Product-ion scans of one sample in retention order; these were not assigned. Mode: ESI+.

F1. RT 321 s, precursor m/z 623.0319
BEGIN PEAKS
331.9438 : 117
351.9527 : 90
393.9635 : 223
413.9714 : 146
415.9663 : 160
455.9837 : 202
475.9890 : 201
477.9855 : 384
483.3643 : 537
484.3683 : 135
540.0046 : 999
541.0079 : 85
558.0150 : 290
623.0316 : 993
END PEAKS

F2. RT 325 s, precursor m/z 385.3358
BEGIN PEAKS
84.0134 : 276
95.0571 : 163
102.0257 : 206
109.0738 : 92
123.0922 : 93
130.0250 : 999
148.0379 : 826
149.1081 : 105
268.2872 : 640
269.2922 : 85
292.2878 : 250
310.2982 : 353
311.2995 : 148
385.3360 : 189
END PEAKS

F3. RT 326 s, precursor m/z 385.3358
BEGIN PEAKS
83.0551 : 129
84.0139 : 414
95.0563 : 139
97.0362 : 139
97.0731 : 119
102.0269 : 305
130.0254 : 825
148.0381 : 648
268.2873 : 999
269.2903 : 171
292.2858 : 257
310.2992 : 576
311.2997 : 195
385.3354 : 249
END PEAKS

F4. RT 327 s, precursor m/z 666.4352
BEGIN PEAKS
184.0540 : 999
185.0567 : 62
259.1558 : 64
663.4062 : 66
666.4322 : 93
END PEAKS

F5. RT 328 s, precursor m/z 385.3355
BEGIN PEAKS
83.0541 : 155
84.0136 : 283
95.0566 : 215
97.0723 : 144
102.0268 : 194
109.0742 : 145
130.0250 : 590
148.0378 : 410
268.2867 : 999
269.2899 : 258
292.2881 : 340
310.2993 : 559
311.2993 : 185
385.3342 : 202
END PEAKS

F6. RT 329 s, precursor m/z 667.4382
BEGIN PEAKS
184.0541 : 751
259.1566 : 160
347.2106 : 110
664.4116 : 202
664.4863 : 32
665.4207 : 315
667.4384 : 999
END PEAKS

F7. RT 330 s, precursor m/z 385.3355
BEGIN PEAKS
84.0128 : 128
95.0555 : 122
97.0354 : 137
109.0748 : 127
121.0756 : 144
130.0243 : 265
149.1100 : 150
268.2867 : 999
269.2895 : 280
292.2878 : 313
293.2734 : 123
310.2993 : 629
311.2979 : 201
385.3389 : 155
END PEAKS

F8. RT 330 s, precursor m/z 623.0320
BEGIN PEAKS
331.9448 : 118
393.9642 : 204
413.9711 : 125
415.9674 : 127
455.9829 : 191
475.9888 : 215
477.9846 : 323
540.0040 : 884
541.0061 : 110
545.2173 : 146
558.0150 : 294
605.2387 : 139
621.3981 : 218
623.0316 : 999
END PEAKS

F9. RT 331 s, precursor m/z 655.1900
BEGIN PEAKS
109.0736 : 92
184.0535 : 240
467.3680 : 501
468.3731 : 217
495.1499 : 84
595.1678 : 999
596.1693 : 396
597.1642 : 652
598.1683 : 255
599.1634 : 263
621.4007 : 146
626.1503 : 136
652.4491 : 95
655.1917 : 211
END PEAKS

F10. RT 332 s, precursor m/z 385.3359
BEGIN PEAKS
83.0549 : 109
95.0557 : 191
97.0358 : 134
97.0719 : 134
103.0215 : 130
107.0589 : 87
123.0906 : 83
268.2874 : 999
269.2903 : 174
292.2870 : 256
293.2768 : 116
310.2999 : 588
311.2967 : 236
385.3352 : 206
END PEAKS

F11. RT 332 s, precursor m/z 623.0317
BEGIN PEAKS
331.9453 : 102
351.9521 : 91
393.9638 : 191
413.9705 : 117
415.9652 : 117
455.9815 : 183
475.9901 : 171
477.9858 : 367
540.0038 : 923
541.0055 : 100
558.0145 : 284
605.2387 : 98
621.3976 : 235
623.0318 : 999
END PEAKS

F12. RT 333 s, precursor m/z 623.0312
BEGIN PEAKS
331.9450 : 107
351.9512 : 77
393.9627 : 222
413.9703 : 153
415.9675 : 143
455.9813 : 173
457.9789 : 66
475.9895 : 245
477.9862 : 351
540.0035 : 912
541.0069 : 127
558.0148 : 354
621.3975 : 337
623.0312 : 999
END PEAKS

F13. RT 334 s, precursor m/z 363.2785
BEGIN PEAKS
123.0531 : 55
361.2640 : 131
363.2783 : 999
END PEAKS

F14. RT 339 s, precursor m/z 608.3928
BEGIN PEAKS
109.0740 : 260
155.0844 : 130
173.0971 : 104
239.2228 : 89
427.3526 : 151
467.3685 : 999
468.3727 : 331
519.2391 : 193
531.2361 : 135
549.2498 : 243
591.2598 : 506
592.2649 : 112
605.3976 : 159
606.4151 : 124
END PEAKS

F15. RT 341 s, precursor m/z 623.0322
BEGIN PEAKS
331.9435 : 108
351.9524 : 96
393.9637 : 243
413.9713 : 135
415.9671 : 155
455.9843 : 191
457.9793 : 67
475.9890 : 225
477.9857 : 432
540.0043 : 935
541.0058 : 117
558.0151 : 308
620.4420 : 119
623.0319 : 999
END PEAKS

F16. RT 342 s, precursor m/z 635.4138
BEGIN PEAKS
121.0755 : 12
163.0893 : 11
184.0548 : 32
313.2637 : 25
477.3879 : 10
495.3970 : 20
552.2378 : 54
553.2411 : 16
579.2252 : 14
580.2295 : 10
607.2516 : 10
632.4236 : 15
633.4088 : 53
635.4128 : 999
END PEAKS

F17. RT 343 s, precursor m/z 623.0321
BEGIN PEAKS
331.9440 : 89
393.9633 : 183
413.9725 : 97
415.9663 : 124
455.9829 : 183
475.9879 : 197
477.9848 : 358
540.0027 : 890
541.0056 : 97
558.0143 : 299
619.4389 : 226
620.4431 : 303
621.4421 : 112
623.0312 : 999
END PEAKS

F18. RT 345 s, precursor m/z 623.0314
BEGIN PEAKS
331.9446 : 100
393.9642 : 186
413.9714 : 119
415.9655 : 110
455.9834 : 161
475.9891 : 223
477.9859 : 338
540.0049 : 927
541.0068 : 108
558.0149 : 269
619.4390 : 208
620.4416 : 262
621.4430 : 97
623.0327 : 999
END PEAKS

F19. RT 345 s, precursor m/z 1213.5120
BEGIN PEAKS
607.2553 : 999
608.2574 : 354
609.2652 : 169
END PEAKS

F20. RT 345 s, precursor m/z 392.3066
BEGIN PEAKS
81.0390 : 57
107.0571 : 45
136.0505 : 51
149.0008 : 55
150.0661 : 93
178.1052 : 53
184.0521 : 51
209.1140 : 47
211.1298 : 49
249.1496 : 50
262.1639 : 999
263.1665 : 137
307.2346 : 52
375.2993 : 127
END PEAKS

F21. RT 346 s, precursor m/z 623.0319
BEGIN PEAKS
331.9447 : 107
351.9516 : 67
393.9644 : 202
413.9704 : 124
415.9659 : 119
455.9830 : 184
475.9899 : 194
477.9858 : 372
540.0039 : 867
541.0073 : 94
558.0154 : 261
620.4415 : 71
621.4321 : 66
623.0320 : 999
END PEAKS

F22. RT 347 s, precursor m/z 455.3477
BEGIN PEAKS
107.0587 : 215
119.0598 : 302
121.0750 : 313
133.0765 : 493
135.0927 : 327
147.0946 : 459
149.1101 : 227
161.1112 : 340
175.1272 : 302
187.1294 : 252
189.1445 : 614
191.1604 : 466
201.1464 : 483
203.1614 : 999
END PEAKS

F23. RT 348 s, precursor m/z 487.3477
BEGIN PEAKS
137.1072 : 45
381.3061 : 89
423.3178 : 265
424.3217 : 127
441.3299 : 41
469.3260 : 999
470.3302 : 315
471.3359 : 46
485.1048 : 42
485.3224 : 70
END PEAKS

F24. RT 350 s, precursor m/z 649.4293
BEGIN PEAKS
95.0560 : 13
184.0537 : 101
279.2217 : 10
551.2302 : 10
566.2515 : 21
579.2213 : 34
593.2353 : 20
621.2311 : 10
631.4276 : 12
635.2519 : 11
646.4048 : 12
646.4400 : 16
647.4208 : 101
649.4288 : 999
END PEAKS

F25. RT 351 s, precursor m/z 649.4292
BEGIN PEAKS
177.0348 : 35
184.0538 : 143
247.1197 : 17
279.2205 : 17
505.3928 : 16
517.2260 : 17
575.2279 : 38
579.2225 : 61
594.2432 : 21
621.2335 : 20
635.2463 : 17
646.4363 : 39
647.4105 : 87
649.4299 : 999
END PEAKS

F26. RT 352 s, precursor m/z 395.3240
BEGIN PEAKS
109.0734 : 589
133.0766 : 411
143.0616 : 429
145.0782 : 834
157.0800 : 557
159.0964 : 627
171.0971 : 408
197.1138 : 465
199.1306 : 556
211.1308 : 999
213.1461 : 614
225.1481 : 392
251.1659 : 677
253.1813 : 582
END PEAKS

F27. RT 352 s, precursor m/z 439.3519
BEGIN PEAKS
95.0573 : 222
109.0743 : 262
119.0593 : 188
133.0767 : 214
135.0922 : 297
147.0941 : 289
149.1111 : 201
161.1109 : 159
189.1449 : 502
191.1605 : 559
201.1461 : 160
203.1612 : 999
205.1756 : 176
439.3513 : 214
END PEAKS

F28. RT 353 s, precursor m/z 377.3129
BEGIN PEAKS
83.0547 : 88
149.1103 : 101
157.0794 : 999
158.0838 : 141
159.0948 : 428
160.1011 : 104
171.0973 : 140
183.0972 : 89
211.1306 : 101
237.1497 : 149
251.1640 : 128
252.1705 : 116
253.1799 : 98
377.3129 : 443
END PEAKS

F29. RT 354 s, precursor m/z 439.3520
BEGIN PEAKS
107.0586 : 198
109.0737 : 151
121.0752 : 180
133.0771 : 203
135.0925 : 251
147.0939 : 214
149.1098 : 183
163.1275 : 153
189.1443 : 407
191.1600 : 567
201.1460 : 160
203.1618 : 999
204.1636 : 205
205.1782 : 277
END PEAKS

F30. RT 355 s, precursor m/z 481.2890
BEGIN PEAKS
355.2160 : 483
356.2194 : 119
357.2221 : 20
481.2886 : 999
END PEAKS

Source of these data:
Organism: Trachymyrmex septentrionalis and its fungal garden
MS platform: impact HD
Study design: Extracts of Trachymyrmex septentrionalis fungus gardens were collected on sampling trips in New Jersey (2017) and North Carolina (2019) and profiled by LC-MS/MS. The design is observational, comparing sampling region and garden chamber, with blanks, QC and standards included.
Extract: dichloromethane:methanol 2:1
Chamber: bottom
Latitude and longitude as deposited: 35.86 N, 78.76 W
Material: fungus garden
Project: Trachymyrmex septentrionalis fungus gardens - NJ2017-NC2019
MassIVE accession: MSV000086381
